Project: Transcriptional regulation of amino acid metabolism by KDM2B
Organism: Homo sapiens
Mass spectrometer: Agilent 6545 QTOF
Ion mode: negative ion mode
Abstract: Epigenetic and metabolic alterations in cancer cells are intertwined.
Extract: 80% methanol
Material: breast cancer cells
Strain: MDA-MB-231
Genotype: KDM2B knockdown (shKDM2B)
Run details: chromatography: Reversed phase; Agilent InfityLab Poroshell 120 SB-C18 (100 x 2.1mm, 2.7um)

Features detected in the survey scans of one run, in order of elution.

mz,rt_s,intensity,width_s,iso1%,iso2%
297.147,770,6.8e4,7,-,-
173.027,771,1.2e5,30,-,-
269.002,771,4.5e4,27,-,-
356.998,771,1.6e5,63,-,-
339.008,771,1.1e5,4,-,-
363.008,771,9.4e4,162,-,-
310.994,771,6.8e4,9,-,-
490.996,771,5.6e4,6,-,-
459.027,772,8.9e4,17,-,-
541.050,772,7.3e4,39,-,-
498.172,772,6.7e4,5,42,-
424.011,772,5.4e4,73,-,-
180.988,772,5.1e4,6,-,-
287.151,772,4.9e4,7,-,-
416.060,772,4.4e4,21,-,-
593.027,772,3.5e4,54,-,-
437.023,773,3.0e5,117,17,-
417.017,773,1.6e5,117,14,-
513.018,773,1.2e5,133,22,-
399.202,773,1.1e5,5,16,-
349.011,773,8.5e4,34,-,-
533.007,773,8.1e4,26,-,-
229.009,773,6.4e4,8,-,-
348.060,773,4.8e4,31,-,-
583.023,773,4.6e4,45,-,-
569.046,773,4.3e4,7,-,-
597.038,773,3.9e4,32,-,-
633.020,773,3.7e4,39,-,-
485.360,773,2.7e5,4,22,-
440.998,773,2.3e5,100,-,-
451.039,773,2.3e5,119,-,-
465.018,773,2.1e5,128,-,-
300.134,773,1.2e5,4,-,-
289.008,773,8.6e4,47,-,-
533.043,773,8.5e4,7,-,-
348.201,773,8.5e4,6,20,-
326.989,773,8.0e4,7,-,-
288.182,773,7.8e4,4,-,-
372.134,773,7.5e4,6,-,-
493.049,773,7.4e4,4,-,-
489.037,773,7.2e4,4,18,-
388.106,773,6.6e4,5,-,-
257.176,773,6.2e4,8,-,-
340.153,773,6.2e4,4,-,-
347.205,773,4.8e4,2,-,-
573.058,773,4.5e4,11,-,-
197.807,773,4.4e4,15,-,-
264.158,773,4.2e4,4,-,-
253.010,773,4.0e4,7,-,-
195.810,773,3.9e4,6,-,-
601.014,773,3.5e4,18,-,-
302.131,773,3.4e4,4,-,-
408.992,774,2.2e5,99,12,-
361.010,774,1.4e5,50,12,-
406.996,774,1.1e5,91,-,-
327.007,774,9.3e4,19,-,-
225.149,774,4.9e4,5,-,-
493.013,775,7.5e4,15,-,-
549.001,775,4.6e4,6,-,-
197.002,775,3.6e4,12,-,-
431.032,776,1.3e5,48,-,-
331.046,776,7.8e4,29,-,-
871.496,776,3.6e5,5,50,41
385.011,776,1.6e5,147,-,-
347.197,776,1.3e5,4,-,-
265.032,776,1.3e5,69,-,-
399.026,776,1.3e5,18,-,-
411.008,776,1.1e5,109,16,-
365.004,776,1.0e5,79,-,-
485.025,776,9.2e4,68,-,-
251.054,776,9.1e4,10,-,-
555.029,776,5.9e4,46,-,-
238.037,776,4.2e4,116,-,-
605.025,776,3.7e4,38,-,-
447.027,777,1.7e5,118,-,-
403.002,777,1.4e5,99,-,-
479.033,777,1.3e5,101,20,-
455.015,778,3.2e5,116,-,-
499.022,778,9.5e4,13,-,-
533.007,778,8.4e4,3,-,-
120.044,778,6.0e4,4,-,-
144.032,778,3.8e4,48,-,-
193.099,778,1.8e5,7,-,-
421.011,778,1.3e5,153,-,-
317.003,778,9.3e4,107,-,-
509.043,778,7.0e4,5,-,-
302.987,779,7.8e4,5,-,-
517.031,779,6.4e4,36,-,-
549.037,779,5.3e4,12,-,-
283.191,779,4.8e4,23,-,-
497.024,780,1.6e5,128,-,-
309.171,780,6.1e4,5,-,-
252.990,781,7.5e4,7,-,-
287.186,781,3.6e4,6,-,-
318.068,782,8.7e4,91,-,-
531.246,782,3.6e4,6,-,-
301.166,782,1.6e5,4,15,-
310.994,782,5.2e4,25,-,-
357.175,782,4.8e4,4,-,-
259.192,782,4.4e4,6,-,-
293.003,782,3.6e4,9,-,-
250.994,783,1.1e5,3,-,-
499.004,783,9.7e4,6,-,-
299.187,783,8.9e4,14,-,-
273.171,784,2.0e5,4,14,-
338.989,784,1.2e5,26,-,-
304.213,784,8.2e4,5,19,-
272.187,784,4.1e4,5,-,-
318.146,786,2.1e5,4,-,-
223.134,787,9.6e4,4,-,-
524.244,787,6.3e4,4,17,-
368.998,789,1.2e5,59,-,-
445.012,789,1.1e5,113,-,-
350.052,789,8.9e4,221,-,-
425.023,789,8.8e4,19,23,-
245.002,789,8.7e4,4,-,-
313.148,789,6.5e4,9,-,-
575.016,789,6.4e4,41,-,-
224.994,789,5.7e4,5,-,-
527.034,790,1.0e5,91,-,-
413.005,790,9.9e4,137,-,-
164.926,790,7.1e4,79,-,-
228.990,790,4.7e4,76,-,-
160.841,790,2.2e5,173,-,-
439.002,790,1.2e5,144,-,-
545.026,790,1.1e5,96,-,-
531.010,790,1.0e5,72,-,-
230.054,790,9.3e4,84,-,-
587.036,790,5.2e4,28,-,-
452.042,790,3.7e4,97,-,-
637.032,790,3.7e4,47,-,-
785.475,791,3.6e5,4,53,38
162.838,791,2.2e5,64,-,-
399.008,791,1.3e5,6,-,-
573.057,791,5.3e4,12,-,-
437.240,792,1.4e5,5,25,-
488.238,792,5.0e4,5,-,-
464.277,792,4.1e4,5,-,-
322.993,792,1.5e5,10,-,-
443.015,792,1.2e5,149,-,-
394.995,792,9.3e4,5,-,-
501.188,792,8.7e4,6,-,-
472.224,792,7.9e4,5,-,-
293.045,792,5.3e4,47,-,-
456.018,792,5.1e4,62,-,-
474.008,792,4.3e4,93,-,-
431.228,793,2.8e5,5,25,-
370.995,793,1.5e5,71,-,-
376.985,793,1.2e5,9,-,-
255.160,793,1.1e5,5,-,-
359.255,793,3.9e4,4,-,-
495.028,793,1.2e5,127,-,-
344.997,793,1.0e5,66,-,-
349.056,793,7.4e4,4,-,-
487.020,794,3.0e5,108,-,-
449.024,794,1.5e5,98,-,-
329.234,794,7.2e4,7,21,-
623.056,794,4.2e4,35,-,-
605.025,794,3.7e4,7,-,-
483.008,795,1.8e5,127,-,-
435.007,795,1.6e5,128,-,-
337.009,795,1.4e5,32,13,-
288.035,795,7.5e4,285,-,-
591.047,795,6.6e4,75,-,-
161.044,795,6.2e4,14,-,-
285.170,796,1.2e5,4,-,-
461.044,796,1.0e5,76,-,-
334.994,796,9.3e4,20,-,-
283.101,796,2.2e5,6,16,-
477.018,796,1.0e5,110,-,-
351.008,796,9.3e4,58,-,-
298.994,796,5.9e4,5,-,-
325.009,797,9.8e4,8,11,-
271.191,797,8.6e4,7,18,-
268.985,797,5.9e4,10,-,-
333.077,798,3.0e5,4,-,-
393.063,798,2.0e5,4,18,-
187.042,798,5.0e4,7,-,-
264.990,799,1.4e5,5,14,-
395.015,799,9.6e4,127,-,-
609.039,799,6.5e4,77,-,-
605.063,799,3.6e4,10,-,-
501.037,800,2.0e5,103,-,-
515.015,800,1.6e5,127,-,-
332.042,800,1.0e5,401,-,-
485.005,800,9.9e4,4,-,-
457.031,800,9.2e4,93,-,-
461.006,800,9.0e4,13,-,-
470.032,800,5.1e4,55,-,-
897.517,800,5.0e4,4,46,-
311.012,800,4.1e4,7,-,-
429.017,801,1.1e5,53,-,-
559.040,801,9.8e4,63,-,-
509.024,801,9.1e4,82,-,-
402.045,801,4.5e4,104,-,-
348.087,801,2.1e5,4,-,-
331.000,801,9.0e4,5,-,-
349.057,801,6.3e4,6,-,-
201.022,801,3.7e4,23,-,-
473.004,802,2.4e5,106,-,-
187.133,802,2.2e5,5,-,-
301.166,802,1.4e5,5,17,-
285.207,802,1.1e5,11,19,-
396.992,802,1.0e5,5,-,-
377.004,802,9.4e4,15,-,-
507.028,802,8.5e4,118,-,-
525.055,802,7.2e4,6,-,-
287.186,802,4.3e4,9,-,-
502.039,802,3.6e4,76,-,-
511.040,803,1.2e5,86,-,-
452.999,803,1.1e5,6,-,-
393.016,803,8.6e4,10,-,-
541.030,803,6.5e4,5,-,-
243.160,803,2.0e5,7,18,-
266.115,803,1.9e5,4,16,-
495.009,803,9.0e4,7,-,-
298.994,803,5.2e4,8,-,-
269.139,804,5.2e4,4,-,-
329.234,805,5.9e4,3,-,-
227.128,805,5.4e4,5,-,-
245.002,806,6.5e4,5,-,-
471.008,806,1.2e5,121,-,-
164.835,806,5.5e4,5,-,-
374.990,807,1.4e5,6,-,-
322.993,807,1.4e5,14,12,-
283.191,807,5.9e4,9,-,-
463.003,808,9.4e4,24,-,-
117.018,808,2.2e5,800,-,-
201.113,808,4.7e4,2,-,-
161.044,809,5.9e4,20,-,-
287.151,809,4.5e4,4,-,-
396.992,810,1.1e5,11,-,-
289.073,810,5.8e4,6,-,-
394.995,810,8.1e4,7,-,-
195.138,810,5.8e4,5,-,-
641.046,810,5.6e4,22,-,-
287.013,810,4.2e4,4,-,-
325.148,811,1.3e5,10,22,-
310.995,811,4.3e4,6,-,-
213.149,812,7.0e4,6,-,-
243.179,812,4.2e4,2,-,-
499.021,813,1.3e5,98,-,-
332.998,813,8.4e4,16,-,-
559.041,813,6.9e4,12,-,-
273.171,813,6.7e4,4,-,-
627.027,813,6.5e4,80,-,-
605.025,813,4.2e4,18,-,-
238.995,813,3.6e4,16,-,-
425.005,814,1.0e5,78,15,-
565.051,814,1.0e5,3,-,-
334.994,814,9.9e4,25,-,-
495.028,814,9.8e4,14,-,-
380.998,814,8.7e4,5,-,-
376.985,814,8.4e4,11,-,-
399.007,814,1.1e5,83,-,-
577.031,814,9.5e4,94,-,-
607.024,814,6.1e4,21,-,-
519.027,815,2.2e5,108,-,-
331.000,815,8.9e4,8,-,-
317.197,815,6.2e4,5,-,-
301.202,815,3.6e4,11,-,-
529.031,816,1.4e5,106,-,-
243.160,816,1.2e5,5,-,-
543.047,816,1.0e5,81,-,-
525.018,816,7.1e4,8,-,-
324.990,816,6.5e4,32,-,-
289.009,816,5.2e4,7,-,-
485.193,816,1.5e5,6,27,-
299.014,816,4.3e4,11,-,-
259.192,816,4.2e4,7,-,-
415.002,818,1.2e5,62,-,-
623.056,818,5.0e4,10,-,-
603.048,818,4.6e4,25,-,-
251.969,818,3.6e4,22,-,-
533.042,818,1.5e5,96,-,-
377.004,818,1.0e5,10,-,-
563.017,818,8.7e4,66,-,-
595.022,818,8.2e4,73,-,-
392.998,818,7.9e4,11,-,-
326.989,818,7.8e4,48,-,-
313.149,818,7.8e4,14,19,-
567.028,818,7.1e4,56,-,-
395.013,818,7.1e4,7,-,-
194.030,818,5.9e4,74,-,-
277.181,818,5.6e4,5,-,-
467.015,819,1.6e5,114,-,-
475.021,819,1.1e5,110,17,-
481.013,819,1.0e5,7,-,-
503.016,819,1.0e5,110,19,-
428.998,819,9.6e4,7,-,-
349.011,819,6.0e4,7,-,-
659.034,819,5.1e4,62,-,-
573.019,819,5.0e4,24,-,-
488.023,819,4.9e4,66,-,-
215.165,820,2.0e5,4,14,-
323.014,820,1.3e5,22,-,-
461.005,820,9.7e4,21,-,-
463.003,820,8.5e4,21,-,-
303.056,820,8.0e4,224,-,-
457.031,820,7.8e4,7,-,-
377.158,820,4.5e4,4,-,-
345.148,820,4.0e4,4,-,-
311.013,820,3.9e4,8,-,-
298.994,820,3.9e4,3,-,-
355.176,820,1.3e5,4,18,-
160.976,820,5.5e4,8,-,-
270.172,821,1.0e5,4,-,-
559.022,821,8.0e4,12,-,-
615.049,821,5.2e4,11,-,-
506.015,821,3.9e4,77,-,-
221.154,822,4.1e4,2,-,-
447.027,822,1.1e5,12,-,-
360.991,822,8.0e4,4,-,-
173.027,823,1.4e5,87,-,-
561.036,823,1.3e5,91,-,-
495.008,823,9.5e4,46,-,-
431.014,823,9.0e4,24,-,-
525.018,823,7.4e4,3,-,-
322.994,823,1.1e5,4,-,-
237.149,823,1.0e5,5,-,-
187.042,823,5.4e4,28,-,-
621.040,823,4.8e4,43,-,-
520.030,823,4.2e4,44,-,-
243.160,824,4.7e4,6,-,-
332.998,825,7.4e4,18,-,-
244.138,825,6.9e4,7,-,-
547.021,825,1.4e5,106,21,-
337.009,825,7.7e4,8,-,-
407.014,825,7.5e4,5,-,-
325.009,825,5.7e4,7,-,-
599.036,825,5.4e4,22,-,-
286.997,825,4.1e4,6,-,-
552.036,825,3.9e4,61,-,-
655.062,825,3.6e4,7,-,-
537.018,827,2.2e5,92,-,-
365.023,827,1.7e5,6,13,50
394.995,827,8.5e4,31,-,-
557.024,827,8.1e4,127,-,-
525.057,827,7.2e4,5,-,-
481.031,828,1.2e5,17,-,-
458.990,828,9.8e4,98,-,-
613.010,828,5.4e4,61,-,-
599.016,828,4.3e4,3,-,-
400.052,828,4.0e4,13,-,-
531.028,828,1.2e5,88,-,-
256.985,828,3.9e4,20,-,-
267.160,829,4.9e4,7,-,-
380.998,829,9.7e4,13,-,-
107.014,829,5.0e4,529,-,-
591.031,829,4.5e4,6,-,-
623.036,829,4.1e4,10,-,-
337.164,829,4.0e4,3,-,-
313.202,829,3.7e4,5,-,-
565.050,830,1.1e5,3,-,-
479.033,830,9.3e4,15,-,-
395.013,830,8.7e4,7,-,-
575.055,830,6.8e4,34,-,-
287.012,830,4.8e4,7,-,-
505.011,831,2.5e5,107,-,-
452.999,831,1.3e5,69,-,-
316.985,831,7.9e4,4,-,-
367.001,831,6.8e4,57,-,-
579.029,831,1.3e5,103,-,-
283.192,831,1.1e5,12,24,-
392.998,831,9.5e4,13,-,-
396.992,831,9.2e4,16,-,-
488.999,831,8.7e4,119,-,-
377.004,831,8.1e4,26,-,-
541.030,831,7.4e4,24,-,-
605.007,831,4.0e4,3,-,-
307.158,831,3.5e4,9,-,-
655.022,831,3.5e4,10,-,-
490.995,832,1.2e5,108,-,-
253.010,832,3.5e4,53,-,-
337.029,833,7.4e4,6,-,-
244.985,833,6.2e4,31,-,-
647.015,833,3.8e4,14,-,-
545.026,834,7.4e4,6,-,-
179.014,835,1.7e5,153,-,-
360.991,835,1.1e5,16,-,-
518.179,835,1.0e5,5,27,-
381.017,835,7.0e4,8,-,-
348.060,835,4.7e4,69,-,-
188.932,835,3.5e4,5,-,-
313.149,835,2.4e5,6,17,-
559.022,835,8.4e4,79,-,-
383.014,835,7.9e4,32,-,-
161.044,835,6.1e4,7,-,-
295.060,835,4.4e4,19,-,-
162.042,835,4.0e4,71,-,-
607.061,836,4.8e4,7,-,-
535.022,836,9.1e4,75,-,-
301.202,837,4.9e4,7,-,-
327.164,838,1.9e5,9,-,-
583.041,838,1.5e5,93,-,-
485.005,838,1.3e5,82,-,-
187.133,838,1.1e5,5,-,-
461.023,838,1.0e5,7,-,-
457.010,838,9.0e4,73,-,-
380.998,838,6.9e4,4,-,-
